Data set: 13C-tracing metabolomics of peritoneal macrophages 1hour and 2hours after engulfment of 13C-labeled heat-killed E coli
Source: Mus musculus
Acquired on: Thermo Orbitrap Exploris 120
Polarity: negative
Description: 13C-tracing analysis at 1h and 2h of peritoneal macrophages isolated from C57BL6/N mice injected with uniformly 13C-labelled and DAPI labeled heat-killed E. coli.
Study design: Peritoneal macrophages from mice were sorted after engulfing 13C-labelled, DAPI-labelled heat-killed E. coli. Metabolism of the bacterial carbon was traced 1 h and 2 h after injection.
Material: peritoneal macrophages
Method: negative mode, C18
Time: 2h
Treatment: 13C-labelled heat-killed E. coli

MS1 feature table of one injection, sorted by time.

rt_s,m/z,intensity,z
127,297.280,8.3e4,-
127,585.492,3.9e5,-
127,561.401,2.5e5,-
127,821.469,1.9e5,-
127,390.329,2.3e5,-
127,816.532,1.8e5,-
127,227.202,1.6e5,-
127,845.610,1.4e5,-
127,763.531,1.3e5,-
128,194.082,2.1e5,-
128,425.240,1.6e5,-
128,593.390,1.4e5,-
128,100.934,8.5e4,-
128,311.223,2.3e5,-
128,407.283,2.2e5,-
128,358.122,2.1e5,-
128,429.333,2.0e5,-
128,507.191,1.7e5,-
128,515.282,1.7e5,-
128,355.107,1.4e5,-
128,228.991,1.3e5,-
128,828.571,1.1e5,-
128,431.105,1.0e5,-
128,545.264,1.8e5,-
128,93.824,2.4e5,-
128,427.201,2.2e5,-
128,406.307,2.2e5,-
128,427.190,1.7e5,-
128,369.158,1.1e5,-
128,121.016,1.0e5,-
128,409.271,8.7e4,-
129,404.292,4.7e5,-
129,819.594,2.6e5,-
129,793.579,2.6e5,-
129,817.579,2.4e5,-
129,864.576,2.3e5,-
129,523.217,1.6e5,-
129,80.002,1.5e5,-
129,128.010,1.4e5,-
129,199.170,1.3e5,-
129,841.578,3.3e5,1
129,435.278,1.8e5,-
129,413.197,1.8e5,-
129,253.145,2.6e5,-
129,348.266,2.1e5,-
129,361.242,1.8e5,-
129,587.239,1.8e5,-
129,746.513,1.4e5,-
129,241.217,1.4e5,-
129,185.155,1.1e5,-
130,413.166,4.9e5,-
130,731.568,3.8e5,-
130,665.449,3.4e5,-
130,525.311,2.5e5,-
130,510.263,1.9e5,-
130,270.216,1.6e5,-
130,495.300,1.4e5,-
130,248.080,8.9e4,-
130,83.050,4.7e5,-
130,343.267,3.8e5,-
130,432.868,3.4e5,-
130,318.905,3.4e5,-
130,479.118,3.3e5,-
130,127.040,3.0e5,-
130,476.876,2.9e5,-
130,316.908,2.7e5,-
130,623.347,2.1e5,-
130,134.897,1.9e5,-
130,65.275,1.8e5,-
130,281.249,1.7e5,-
130,421.299,1.4e5,-
130,135.042,1.3e5,-
130,237.098,1.1e5,-
130,222.125,1.1e5,-
130,426.877,4.6e5,-
130,183.139,2.6e5,-
130,284.268,2.4e5,-
130,466.848,2.3e5,-
130,447.172,2.0e5,-
130,329.233,1.4e5,-
130,389.288,4.5e5,-
130,593.390,2.6e5,-
130,346.260,1.6e5,-
131,375.281,4.0e5,-
131,299.099,3.3e5,-
131,93.824,2.1e5,-
131,390.294,2.0e5,-
131,219.088,1.7e5,-
131,740.537,1.4e5,-
131,91.022,4.7e5,-
131,314.078,3.9e5,-
131,297.047,3.8e5,-
131,93.021,2.0e5,-
131,315.076,3.8e5,-
131,580.361,3.5e5,-
131,136.893,2.2e5,-
131,408.269,4.9e5,-
131,348.203,2.7e5,-
131,501.220,2.5e5,-
131,597.021,1.9e5,-
131,312.172,1.8e5,-
131,479.322,1.6e5,-
131,160.936,1.6e5,-
131,489.147,1.5e5,-
132,93.824,2.5e5,-
132,611.037,2.4e5,-
132,161.022,1.7e5,-
132,381.195,5.4e5,-
132,688.581,3.8e5,-
132,763.588,2.9e5,-
132,821.546,2.5e5,-
132,385.154,2.4e5,-
132,390.277,2.1e5,-
132,311.117,2.1e5,-
132,97.579,1.8e5,-
132,159.939,1.5e5,-
132,373.279,1.2e5,-
132,408.269,4.0e5,-
132,457.211,3.9e5,-
132,678.451,2.7e5,-
132,655.357,1.8e5,-
132,66.010,1.7e5,-
132,594.392,1.3e5,-
132,216.854,1.3e5,-
132,522.391,2.6e5,-
132,461.349,2.5e5,-
132,187.098,1.2e5,-
133,368.219,5.0e5,-
133,509.261,4.8e5,-
133,354.203,4.5e5,-
133,455.268,3.7e5,-
133,405.286,3.5e5,-
133,372.294,3.2e5,-
133,256.236,3.1e5,-
133,439.256,3.0e5,-
133,421.299,2.9e5,-
133,339.236,2.7e5,-
133,153.868,2.6e5,-
133,378.301,2.3e5,-
133,97.327,2.3e5,-
133,377.273,2.1e5,-
133,443.178,1.9e5,-
133,548.425,1.8e5,-
133,115.040,1.8e5,-
133,91.305,1.7e5,-
133,422.150,2.9e5,-
133,393.312,2.8e5,-
133,503.163,2.6e5,-
133,802.559,2.3e5,-
133,409.262,2.3e5,-
133,738.508,1.9e5,-
133,526.203,1.8e5,-
133,778.559,1.7e5,-
133,363.274,1.6e5,-
133,147.959,1.5e5,-
133,868.606,1.5e5,-
133,112.999,1.2e5,-
133,481.302,3.9e5,-
133,613.401,2.2e5,-
133,481.115,2.1e5,-
133,592.865,1.8e5,-
134,363.185,3.9e5,-
134,308.198,3.9e5,-
134,418.344,3.8e5,-
134,387.294,3.6e5,-
134,345.283,2.2e5,-
134,847.646,1.6e5,-
134,161.914,1.5e5,-
134,547.422,5.3e5,-
134,604.462,5.1e5,-
134,808.513,5.1e5,-
134,792.576,4.8e5,-
134,534.354,4.6e5,-
134,466.310,4.3e5,-
134,539.326,4.3e5,1
134,597.368,4.2e5,1
134,815.564,3.3e5,-
134,794.547,3.0e5,-
134,844.607,2.7e5,-
134,736.505,2.5e5,-
134,522.221,2.0e5,-
134,289.165,1.9e5,-
134,369.267,1.8e5,-
134,599.508,1.7e5,-
134,404.328,1.5e5,-
134,76.300,1.4e5,-
134,551.363,2.5e5,-
134,814.540,1.7e5,-
134,864.575,2.6e5,-
134,819.595,2.2e5,-
134,367.245,2.1e5,-
135,618.485,5.5e5,-
135,433.167,5.4e5,-
135,536.406,4.5e5,-
135,516.391,1.8e5,-
135,241.217,1.8e5,-
135,65.015,3.5e5,-
135,197.155,3.1e5,-
135,435.164,3.0e5,-
135,735.537,2.8e5,-
